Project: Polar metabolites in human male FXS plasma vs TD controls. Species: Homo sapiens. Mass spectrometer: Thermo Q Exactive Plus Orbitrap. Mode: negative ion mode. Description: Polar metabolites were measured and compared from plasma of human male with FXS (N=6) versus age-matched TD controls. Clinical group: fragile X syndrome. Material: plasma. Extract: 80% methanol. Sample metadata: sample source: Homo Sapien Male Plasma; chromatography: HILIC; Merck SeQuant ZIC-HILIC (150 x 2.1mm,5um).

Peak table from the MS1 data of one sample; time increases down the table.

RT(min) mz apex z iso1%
8.34 319.103 1.9e5 1 16
8.34 212.075 1.5e5 - -
8.34 155.045 1.5e5 - -
8.34 336.899 1.5e5 - -
8.34 169.061 1.2e5 - -
8.34 214.073 1.1e5 - -
8.34 250.039 1.1e5 - -
8.34 395.131 1.1e5 - -
8.34 129.066 1.0e5 - -
8.34 174.066 8.7e4 - -
8.34 544.988 7.9e4 - -
8.34 245.078 7.5e4 - -
8.34 178.061 7.1e4 - -
8.34 467.010 6.1e5 1 20
8.34 267.072 2.4e5 - -
8.34 232.028 1.8e5 - -
8.34 567.088 1.4e5 - -
8.34 371.022 1.3e5 - -
8.34 484.880 1.3e5 1 32
8.34 449.000 1.1e5 - -
8.34 272.078 1.1e5 - -
8.34 497.083 7.5e4 - -
8.34 271.094 7.4e4 - -
8.36 343.995 5.5e5 1 15
8.36 135.944 4.8e5 - -
8.36 297.153 4.7e5 1 18
8.36 170.996 4.6e5 - -
8.36 115.002 4.4e5 - -
8.36 339.200 4.4e5 1 28
8.36 265.148 3.7e5 - -
8.36 377.002 3.3e5 - -
8.36 193.035 3.1e5 - -
8.36 139.006 3.1e5 - -
8.36 299.025 3.0e5 - -
8.36 94.982 2.2e5 - -
8.36 137.939 1.9e5 - -
8.36 254.067 1.8e5 - -
8.36 145.013 1.7e5 - -
8.36 144.066 1.4e5 - -
8.36 431.001 1.3e5 - -
8.36 103.002 1.3e5 - -
8.36 293.045 1.2e5 - -
8.36 243.062 1.2e5 - -
8.36 290.100 1.1e5 - -
8.36 305.099 1.1e5 - -
8.36 94.991 1.1e5 - -
8.36 157.061 1.0e5 - -
8.36 231.062 1.0e5 - -
8.36 236.056 1.0e5 - -
8.36 82.945 9.9e4 - -
8.36 342.112 8.4e4 - -
8.36 376.006 8.3e4 - -
8.36 407.902 8.2e4 - -
8.36 277.184 8.1e4 - -
8.36 298.028 7.5e4 - -
8.36 95.009 7.4e4 - -
8.36 136.990 7.2e4 - -
8.36 454.045 6.6e4 - -
8.37 475.100 1.8e5 - -
8.37 342.998 1.1e5 - -
8.37 485.134 6.9e4 - -
8.39 152.001 5.4e5 - -
8.39 122.975 3.9e5 - -
8.39 74.992 1.6e5 - -
8.39 96.968 1.1e5 - -
8.39 180.033 1.0e5 - -
8.39 148.062 8.7e4 - -
8.41 133.050 3.3e5 - -
8.41 545.105 2.7e5 - -
8.41 447.038 2.2e5 - -
8.41 429.027 8.7e4 - -
8.41 204.051 8.7e4 - -
8.41 670.561 9.5e4 - -
8.43 143.107 2.5e5 - -
8.46 462.068 2.7e5 - -
8.46 73.230 2.6e5 - -
8.46 328.842 1.5e5 - -
8.48 108.019 6.5e5 - -
8.48 344.006 3.4e5 - -
8.48 166.509 3.0e5 - -
8.48 201.088 2.7e5 - -
8.48 352.015 2.0e5 - -
8.48 97.180 1.8e5 - -
8.48 351.050 6.0e5 - -
8.48 291.110 3.0e5 - -
8.48 329.063 2.8e5 - -
8.50 123.042 4.0e5 - -
8.50 159.113 3.8e5 - -
8.50 157.097 2.7e5 - -
8.50 168.006 1.9e5 - -
8.51 328.838 3.0e5 - -
8.51 329.532 2.3e5 - -
8.51 328.992 2.2e5 - -
8.51 272.033 2.1e5 - -
8.51 505.039 1.9e5 - -
8.53 73.231 8.0e5 - -
8.53 621.122 3.6e5 - -
8.53 256.001 3.4e5 - -
8.53 157.021 3.1e5 - -
8.53 496.047 3.1e5 - -
8.53 203.103 2.6e5 - -
8.53 169.975 2.1e5 - -
8.53 77.296 1.7e5 - -
8.53 212.959 1.3e5 - -
8.53 88.037 1.1e5 - -
8.53 244.001 2.8e5 - -
8.53 513.023 1.9e5 - -
8.53 257.022 1.7e5 - -
8.53 256.014 1.7e5 - -
8.53 667.058 1.3e5 - -
8.53 646.093 1.3e5 - -
8.53 267.030 1.2e5 - -
8.53 239.035 1.1e5 - -
8.55 384.988 7.5e5 - -
8.55 165.009 7.1e5 - -
8.55 164.509 6.1e5 - -
8.55 72.771 5.1e5 - -
8.55 486.061 4.7e5 2 43
8.55 824.088 4.5e5 - -
8.55 82.258 4.4e5 - -
8.55 651.080 3.4e5 2 64
8.55 164.939 3.0e5 - -
8.55 681.051 2.8e5 - -
8.55 187.072 2.6e5 - -
8.55 824.590 2.1e5 - -
8.55 143.082 2.0e5 - -
8.55 97.181 1.7e5 - -
8.55 233.077 9.4e4 - -
8.55 505.541 8.7e4 - -
8.55 72.992 8.5e4 - -
8.55 311.020 6.5e5 - -
8.55 261.073 4.2e5 - -
8.55 289.068 4.0e5 - -
8.55 337.021 3.8e5 - -
8.55 283.025 3.1e5 - -
8.55 269.009 2.9e5 - -
8.55 348.004 2.6e5 - -
8.55 670.058 2.5e5 - -
8.55 229.083 2.0e5 - -
8.55 240.042 1.6e5 - -
8.55 285.041 1.3e5 - -
8.57 369.010 3.3e5 - -
8.57 200.995 2.5e5 - -
8.57 228.990 2.4e5 - -
8.58 645.090 5.8e5 - -
8.58 254.993 3.8e5 - -
8.58 301.035 2.1e5 - -
8.58 248.097 1.5e5 - -
8.60 291.135 3.4e5 - -
8.60 291.031 2.0e5 - -
8.60 163.943 1.5e5 - -
8.60 369.061 5.3e5 1 11
8.60 333.040 2.7e5 - -
8.62 94.976 1.8e5 - -
8.63 476.084 4.0e5 1 19
8.63 291.115 1.9e5 - -
8.63 429.028 7.6e4 - -
8.64 148.051 8.1e5 - -
8.64 92.024 7.2e5 - -
8.64 121.051 7.1e5 - -
8.64 171.067 6.5e5 - -
8.64 108.019 6.5e5 - -
8.64 136.051 5.9e5 - -
8.64 133.051 5.9e5 - -
8.64 186.078 5.7e5 - -
8.64 159.067 5.6e5 - -
8.64 90.008 5.6e5 - -
8.64 130.040 5.3e5 - -
8.64 134.035 5.3e5 - -
8.64 157.051 5.1e5 - -
8.64 82.040 4.1e5 - -
8.64 175.062 4.1e5 - -
8.64 147.067 4.0e5 - -
8.64 110.035 3.9e5 - -
8.64 124.050 3.8e5 - -
8.64 150.066 3.2e5 - -
8.64 149.046 3.2e5 - -
8.64 187.062 2.8e5 - -
8.64 172.062 2.7e5 - -
8.64 125.034 2.7e5 - -
8.64 138.066 2.6e5 - -
8.64 162.066 2.5e5 - -
8.64 144.056 2.4e5 - -
8.64 198.078 2.4e5 - -
8.64 160.051 2.3e5 - -
8.64 173.082 2.3e5 - -
8.64 202.073 2.0e5 - -
8.64 97.039 2.0e5 - -
8.64 135.030 2.0e5 - -
8.64 190.073 1.9e5 - -
8.64 158.046 1.8e5 - -
8.64 139.050 1.7e5 - -
8.64 196.062 1.7e5 - -
8.64 116.024 1.6e5 - -
8.64 119.024 1.6e5 - -
8.64 135.055 1.6e5 - -
8.64 111.055 1.6e5 - -
8.64 185.082 1.5e5 - -
8.64 188.057 1.4e5 - -
8.64 183.067 1.4e5 - -
